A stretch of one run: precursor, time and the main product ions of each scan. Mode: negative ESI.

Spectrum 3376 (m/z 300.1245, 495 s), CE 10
	135.8934 <261>
	185.9035 <469>
	228.9962 <217>
	258.7890 <165>
	267.8272 <530>
	283.1255 <287>
	300.1237 <1000>

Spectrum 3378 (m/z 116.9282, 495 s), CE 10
	99.9237 <198>
	99.9275 <71>
	101.9263 <523>
	116.9258 <673>
	116.9296 <1000>

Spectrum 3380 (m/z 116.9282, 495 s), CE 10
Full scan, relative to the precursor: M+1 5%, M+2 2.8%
	61.9484 <105>
	85.0768 <125>
	88.1085 <335>
	92.0301 <316>
	93.9326 <283>
	99.9246 <224>
	116.9275 <1000>

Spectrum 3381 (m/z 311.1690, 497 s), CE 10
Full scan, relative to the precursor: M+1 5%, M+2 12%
	178.9528 <222>
	183.0121 <419>
	184.0154 <160>
	197.0268 <160>
	198.8964 <62>
	200.8595 <86>
	263.7211 <238>
	267.1920 <82>
	302.8075 <66>
	311.1678 <1000>

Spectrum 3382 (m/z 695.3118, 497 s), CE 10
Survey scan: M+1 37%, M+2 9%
	509.2214 <328>
	509.2365 <135>
	523.2635 <163>
	563.7007 <170>
	565.2438 <135>
	607.2896 <262>
	695.3101 <1000>

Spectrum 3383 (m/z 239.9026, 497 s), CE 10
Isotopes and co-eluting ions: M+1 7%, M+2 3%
	149.9090 <288>
	153.9183 <462>
	174.9522 <1000>
	225.1566 <612>

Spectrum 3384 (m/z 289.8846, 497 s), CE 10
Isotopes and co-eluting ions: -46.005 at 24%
	203.9038 <356>
	207.8575 <1000>
	243.8797 <864>

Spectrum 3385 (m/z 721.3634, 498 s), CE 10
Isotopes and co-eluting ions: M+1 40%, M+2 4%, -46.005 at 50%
	119.0336 <1000>
	352.8481 <333>

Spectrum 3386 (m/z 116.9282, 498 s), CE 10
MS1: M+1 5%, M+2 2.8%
	100.9268 <1000>

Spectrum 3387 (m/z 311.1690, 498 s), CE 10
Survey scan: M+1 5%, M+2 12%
	129.8786 <113>
	174.9570 <129>
	183.0138 <300>
	184.0148 <113>
	247.8164 <160>
	249.8194 <101>
	250.0827 <82>
	257.1717 <55>
	265.8340 <94>
	311.1677 <1000>

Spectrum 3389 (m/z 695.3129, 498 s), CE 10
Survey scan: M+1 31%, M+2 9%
	141.8979 <307>
	155.0428 <369>
	219.2630 <572>
	223.2657 <250>
	261.1431 <250>
	293.8040 <275>
	316.3215 <244>
	344.3748 <624>
	360.6824 <270>
	402.9613 <275>
	451.1768 <270>
	524.2368 <322>
	545.8715 <250>
	564.2333 <562>
	576.4001 <426>
	642.6957 <281>
	662.5018 <281>
	695.3115 <1000>

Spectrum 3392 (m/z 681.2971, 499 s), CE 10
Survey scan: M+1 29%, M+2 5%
	112.9808 <296>
	138.9867 <376>
	204.0767 <171>
	217.8394 <159>
	313.2233 <308>
	323.1025 <501>
	481.0615 <877>
	509.2228 <945>
	524.6769 <194>
	551.2354 <376>
	557.1130 <342>
	596.7341 <250>
	681.3024 <1000>

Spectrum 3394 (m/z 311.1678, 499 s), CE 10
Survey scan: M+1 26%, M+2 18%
	119.9428 <156>
	127.9204 <89>
	133.8760 <349>
	177.8547 <75>
	183.0120 <708>
	183.0156 <317>
	266.8294 <129>
	311.1653 <1000>

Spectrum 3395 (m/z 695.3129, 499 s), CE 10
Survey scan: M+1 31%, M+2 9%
	115.0819 <535>
	263.9865 <302>
	276.8790 <163>
	341.0323 <171>
	380.2459 <752>
	420.2524 <271>
	515.5073 <202>
	542.7313 <109>
	560.8652 <248>
	565.2484 <150>
	565.2603 <124>
	567.6489 <310>
	661.2792 <256>
	695.3049 <568>
	695.3186 <1000>

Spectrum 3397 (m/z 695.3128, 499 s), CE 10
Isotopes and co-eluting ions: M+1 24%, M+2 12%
	128.8902 <240>
	135.1329 <320>
	178.1368 <262>
	216.8662 <245>
	302.1564 <262>
	327.3098 <422>
	422.3362 <314>
	423.1818 <274>
	423.9037 <257>
	440.7254 <245>
	448.9820 <285>
	465.2970 <251>
	547.3292 <690>
	568.0845 <331>
	638.2072 <291>
	651.8621 <262>
	681.1393 <262>
	695.3111 <1000>

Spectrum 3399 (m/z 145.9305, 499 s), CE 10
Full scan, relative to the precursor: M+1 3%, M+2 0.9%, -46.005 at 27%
	67.3333 <424>
	102.9355 <1000>

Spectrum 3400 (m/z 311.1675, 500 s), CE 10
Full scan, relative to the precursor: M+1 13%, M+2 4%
	136.8975 <536>
	183.0108 <536>
	184.0154 <197>
	277.2198 <375>
	292.0185 <447>
	311.1673 <1000>

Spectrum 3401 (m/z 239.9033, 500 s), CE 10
	131.9697 <415>
	149.9067 <366>
	151.9229 <805>
	174.9520 <1000>
	196.9014 <561>

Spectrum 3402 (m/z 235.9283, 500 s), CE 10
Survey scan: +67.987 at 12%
	101.9415 <1000>
	116.9323 <412>
	175.8907 <588>
	190.9058 <510>
	197.0608 <608>

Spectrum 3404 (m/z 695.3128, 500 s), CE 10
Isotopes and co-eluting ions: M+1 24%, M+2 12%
	115.0764 <534>
	181.9236 <476>
	226.0016 <202>
	407.9308 <216>
	445.3792 <101>
	514.7877 <202>
	587.2355 <137>
	588.7770 <238>
	695.3058 <1000>
	695.3218 <332>

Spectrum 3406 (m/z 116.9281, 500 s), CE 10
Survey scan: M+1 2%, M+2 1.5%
	51.9670 <393>
	86.9380 <190>
	98.1095 <238>
	99.9252 <1000>
	109.9309 <726>
	116.9275 <286>

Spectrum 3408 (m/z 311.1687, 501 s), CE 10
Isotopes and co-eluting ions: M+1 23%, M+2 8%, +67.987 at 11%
	100.9331 <115>
	178.9004 <159>
	183.0054 <235>
	183.0098 <555>
	185.0213 <293>
	202.8552 <108>
	205.8690 <580>
	229.0873 <185>
	240.8488 <96>
	265.8229 <299>
	300.0433 <159>
	311.1675 <1000>

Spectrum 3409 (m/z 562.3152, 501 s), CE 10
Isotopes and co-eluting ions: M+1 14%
	214.9613 <200>
	230.8947 <262>
	267.8463 <175>
	290.1663 <238>
	392.0930 <213>
	451.7172 <325>
	458.9966 <300>
	502.2911 <200>
	503.2962 <250>
	562.3142 <1000>

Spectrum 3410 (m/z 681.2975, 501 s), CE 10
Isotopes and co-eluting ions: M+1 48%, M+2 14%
	508.6533 <516>
	551.2440 <359>
	681.2906 <1000>

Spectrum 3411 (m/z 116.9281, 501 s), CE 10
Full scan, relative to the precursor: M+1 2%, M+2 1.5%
	88.0506 <588>
	99.9232 <580>
	100.9266 <1000>
	116.9273 <971>

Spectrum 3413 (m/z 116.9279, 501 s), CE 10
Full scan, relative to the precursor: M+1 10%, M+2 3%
	55.9192 <465>
	82.0398 <615>
	99.9249 <1000>
	116.9253 <734>

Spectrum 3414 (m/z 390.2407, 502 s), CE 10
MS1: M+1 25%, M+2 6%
	104.9295 <97>
	144.8670 <74>
	194.9020 <84>
	211.8305 <130>
	254.2212 <134>
	255.8780 <53>
	256.8417 <187>
	308.1941 <110>
	308.7556 <141>
	343.8072 <154>
	388.2759 <57>
	390.2388 <1000>

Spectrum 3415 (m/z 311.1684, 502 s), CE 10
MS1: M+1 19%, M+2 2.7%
	162.0639 <307>
	174.0042 <120>
	183.0103 <465>
	197.0250 <276>
	198.0738 <203>
	218.1277 <99>
	265.8364 <473>
	269.0800 <271>
	295.2286 <135>
	297.2387 <213>
	311.1659 <1000>

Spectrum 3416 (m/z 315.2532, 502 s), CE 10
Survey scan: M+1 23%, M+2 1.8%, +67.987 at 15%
	156.8887 <446>
	224.8941 <156>
	229.1608 <226>
	260.7568 <87>
	268.8715 <99>
	297.2416 <272>
	298.8021 <93>
	312.2190 <110>
	315.2508 <1000>

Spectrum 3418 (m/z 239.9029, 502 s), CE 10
	130.9671 <472>
	132.8935 <377>
	149.9028 <1000>
	207.9042 <679>

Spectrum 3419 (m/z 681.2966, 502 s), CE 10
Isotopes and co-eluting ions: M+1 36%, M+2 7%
	389.0818 <286>
	513.1859 <304>
	525.1347 <357>
	553.2448 <268>
	563.0079 <143>
	593.3257 <241>
	638.5779 <313>
	651.1845 <304>
	675.4097 <893>
	681.3010 <1000>

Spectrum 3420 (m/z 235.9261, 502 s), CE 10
	57.9519 <647>
	146.9298 <735>
	147.8926 <1000>
	148.3801 <559>

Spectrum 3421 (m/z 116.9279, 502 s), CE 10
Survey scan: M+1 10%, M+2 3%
	99.9233 <377>
	99.9284 <1000>
	116.9256 <171>
	116.9305 <887>

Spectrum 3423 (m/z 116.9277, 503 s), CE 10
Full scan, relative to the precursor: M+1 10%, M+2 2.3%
	99.9276 <200>
	102.0496 <1000>
	116.9279 <465>

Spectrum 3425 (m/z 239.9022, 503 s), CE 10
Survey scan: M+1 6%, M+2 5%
	78.9580 <1000>
	149.9128 <656>
	195.9122 <532>

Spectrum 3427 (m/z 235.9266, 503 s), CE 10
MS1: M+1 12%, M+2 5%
	151.9220 <923>
	208.8474 <1000>

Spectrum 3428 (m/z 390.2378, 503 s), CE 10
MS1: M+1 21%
	188.0739 <130>
	210.8737 <298>
	257.7169 <237>
	257.9178 <260>
	266.0039 <282>
	305.8547 <557>
	372.2259 <229>
	390.2355 <1000>

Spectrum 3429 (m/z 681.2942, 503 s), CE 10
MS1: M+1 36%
	342.7580 <421>
	546.7287 <579>
	600.6138 <1000>
	681.2967 <790>

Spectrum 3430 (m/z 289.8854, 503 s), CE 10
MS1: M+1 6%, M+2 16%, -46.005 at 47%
	137.9311 <614>
	247.8521 <1000>
	275.0425 <929>

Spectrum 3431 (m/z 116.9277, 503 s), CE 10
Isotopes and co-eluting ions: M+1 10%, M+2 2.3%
	99.9300 <194>
	101.2740 <114>
	116.9277 <1000>

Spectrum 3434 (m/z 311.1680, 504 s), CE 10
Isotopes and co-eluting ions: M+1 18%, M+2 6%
	119.0479 <154>
	183.0085 <615>
	184.0166 <273>
	194.0738 <108>
	198.9860 <478>
	200.8644 <131>
	204.9041 <142>
	225.0563 <108>
	241.0327 <307>
	249.8192 <125>
	311.1725 <1000>

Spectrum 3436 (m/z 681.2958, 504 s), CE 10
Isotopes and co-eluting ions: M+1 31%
	142.1382 <406>
	272.8923 <784>
	342.8889 <595>
	606.4442 <1000>

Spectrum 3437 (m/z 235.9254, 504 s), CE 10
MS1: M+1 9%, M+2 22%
	103.9532 <659>
	131.8944 <780>
	146.9372 <732>
	147.9231 <1000>
	149.9073 <927>
	151.9233 <610>

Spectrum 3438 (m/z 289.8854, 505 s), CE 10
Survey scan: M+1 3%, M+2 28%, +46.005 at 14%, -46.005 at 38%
	100.9311 <326>
	133.0518 <736>
	228.8797 <1000>

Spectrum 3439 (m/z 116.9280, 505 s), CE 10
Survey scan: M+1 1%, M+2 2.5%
	80.5742 <1000>
	99.9232 <568>
	116.9306 <841>

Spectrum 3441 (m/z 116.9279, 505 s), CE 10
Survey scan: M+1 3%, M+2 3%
	54.0846 <175>
	70.8876 <102>
	73.9724 <92>
	76.8718 <98>
	102.8839 <386>
	116.9273 <1000>

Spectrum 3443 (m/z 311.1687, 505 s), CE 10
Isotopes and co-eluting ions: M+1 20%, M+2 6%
	145.1859 <102>
	173.8355 <97>
	183.0127 <317>
	185.1065 <102>
	221.0628 <215>
	245.8719 <135>
	257.2970 <86>
	264.9010 <140>
	265.8268 <204>
	311.1646 <1000>

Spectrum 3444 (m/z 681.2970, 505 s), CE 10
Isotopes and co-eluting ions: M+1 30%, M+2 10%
	366.7005 <444>
	451.1175 <333>
	460.9158 <333>
	616.6077 <1000>

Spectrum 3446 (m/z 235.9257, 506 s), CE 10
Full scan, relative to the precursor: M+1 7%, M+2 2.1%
	101.9405 <1000>

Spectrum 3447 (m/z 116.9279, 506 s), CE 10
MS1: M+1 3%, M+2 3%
	99.9258 <149>
	116.9278 <1000>

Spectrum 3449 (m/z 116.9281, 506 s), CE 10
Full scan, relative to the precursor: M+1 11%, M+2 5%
	55.0452 <151>
	64.9874 <143>
	85.9591 <182>
	88.1240 <151>
	97.0261 <349>
	99.9256 <373>
	105.8706 <444>
	112.0430 <119>
	116.9280 <1000>

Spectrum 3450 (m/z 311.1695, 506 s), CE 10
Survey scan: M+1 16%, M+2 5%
	107.1170 <103>
	130.9644 <81>
	183.0120 <767>
	198.0623 <216>
	200.8795 <86>
	223.9427 <130>
	286.9062 <356>
	311.1671 <1000>

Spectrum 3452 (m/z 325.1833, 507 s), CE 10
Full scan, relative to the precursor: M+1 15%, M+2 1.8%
	204.8440 <264>
	229.8729 <359>
	325.1817 <1000>

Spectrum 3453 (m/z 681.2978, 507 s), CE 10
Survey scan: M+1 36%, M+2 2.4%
	264.9011 <300>
	512.7078 <333>
	513.7556 <250>
	533.6926 <500>
	638.8844 <1000>
	681.2887 <733>

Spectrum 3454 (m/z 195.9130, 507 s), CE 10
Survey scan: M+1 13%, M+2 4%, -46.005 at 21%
	98.1147 <1000>

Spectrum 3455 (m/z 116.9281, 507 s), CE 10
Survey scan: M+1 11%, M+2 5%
	99.9244 <855>
	100.9227 <296>
	100.9260 <261>
	116.9253 <388>
	116.9300 <1000>

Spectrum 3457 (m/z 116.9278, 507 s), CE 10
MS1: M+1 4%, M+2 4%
	50.9336 <1000>
	78.1082 <375>
	81.8766 <292>
	99.9254 <917>
	102.0125 <625>

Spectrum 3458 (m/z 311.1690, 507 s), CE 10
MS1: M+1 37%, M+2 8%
	136.9097 <80>
	156.8882 <160>
	158.9767 <72>
	174.9549 <118>
	183.0087 <302>
	184.0142 <122>
	229.2066 <57>
	247.8194 <134>
	266.8276 <53>
	274.8799 <260>
	311.1687 <1000>

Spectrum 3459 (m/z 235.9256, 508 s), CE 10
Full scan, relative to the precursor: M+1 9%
	101.9420 <833>
	145.9332 <389>
	151.9207 <611>
	176.0102 <1000>

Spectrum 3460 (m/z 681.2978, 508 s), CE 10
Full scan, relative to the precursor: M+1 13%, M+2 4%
	475.6921 <1000>
	492.5938 <467>
	551.2309 <500>
	634.6948 <534>

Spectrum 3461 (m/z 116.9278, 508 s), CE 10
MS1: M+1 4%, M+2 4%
	52.9689 <74>
	99.9235 <152>
	116.9280 <1000>

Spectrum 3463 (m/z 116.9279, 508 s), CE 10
	59.0075 <117>
	81.0508 <94>
	81.1053 <60>
	88.8828 <68>
	92.9584 <43>
	99.9265 <40>
	116.9293 <1000>

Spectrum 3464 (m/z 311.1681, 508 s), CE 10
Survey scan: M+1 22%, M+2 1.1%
	134.9601 <259>
	148.9644 <193>
	155.8377 <108>
	159.8902 <277>
	183.0140 <603>
	184.0148 <193>
	200.8785 <114>
	311.1706 <1000>

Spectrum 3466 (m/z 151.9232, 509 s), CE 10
	71.0478 <1000>

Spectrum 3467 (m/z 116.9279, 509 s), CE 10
	99.9253 <1000>
	99.9295 <546>
	100.0084 <204>
	101.9217 <292>
	116.9251 <258>

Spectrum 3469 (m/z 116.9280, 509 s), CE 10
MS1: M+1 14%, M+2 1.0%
	90.8967 <113>
	99.9258 <433>
	104.9633 <241>
	105.9514 <177>
	112.9969 <454>
	116.9284 <1000>

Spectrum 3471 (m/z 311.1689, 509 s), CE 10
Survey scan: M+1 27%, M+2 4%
	129.9369 <47>
	174.9572 <457>
	183.0079 <82>
	183.0146 <132>
	269.8207 <47>
	295.2174 <72>
	311.1669 <1000>

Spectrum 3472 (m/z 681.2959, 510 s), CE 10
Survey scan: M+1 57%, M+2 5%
	558.6112 <395>
	594.0244 <474>
	598.7740 <1000>
	613.1758 <553>
	646.4326 <447>
	681.2865 <631>

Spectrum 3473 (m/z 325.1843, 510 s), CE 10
	155.9690 <197>
	239.8998 <276>
	249.0891 <184>
	281.0855 <500>
	310.1205 <355>
	325.1819 <1000>

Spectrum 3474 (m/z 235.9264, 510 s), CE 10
	137.9963 <1000>
	151.9235 <943>

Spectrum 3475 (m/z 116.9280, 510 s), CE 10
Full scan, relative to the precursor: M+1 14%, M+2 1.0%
	116.9248 <914>
	116.9321 <1000>

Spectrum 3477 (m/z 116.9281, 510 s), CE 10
	55.9934 <96>
	72.0654 <198>
	76.9130 <123>
	77.0754 <56>
	97.0625 <179>
	99.9257 <261>
	100.9244 <134>
	101.9256 <90>
	102.0364 <52>
	107.0139 <82>
	113.1318 <78>
	116.9277 <1000>

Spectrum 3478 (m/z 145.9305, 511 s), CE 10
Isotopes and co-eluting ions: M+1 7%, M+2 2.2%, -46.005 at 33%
	115.6369 <1000>

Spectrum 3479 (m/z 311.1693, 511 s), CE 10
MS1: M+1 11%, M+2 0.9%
	144.9222 <103>
	174.9513 <234>
	177.8649 <69>
	201.1131 <82>
	265.8234 <203>
	269.2075 <61>
	311.1678 <1000>

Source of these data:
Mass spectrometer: Waters SYNAPT G2-S
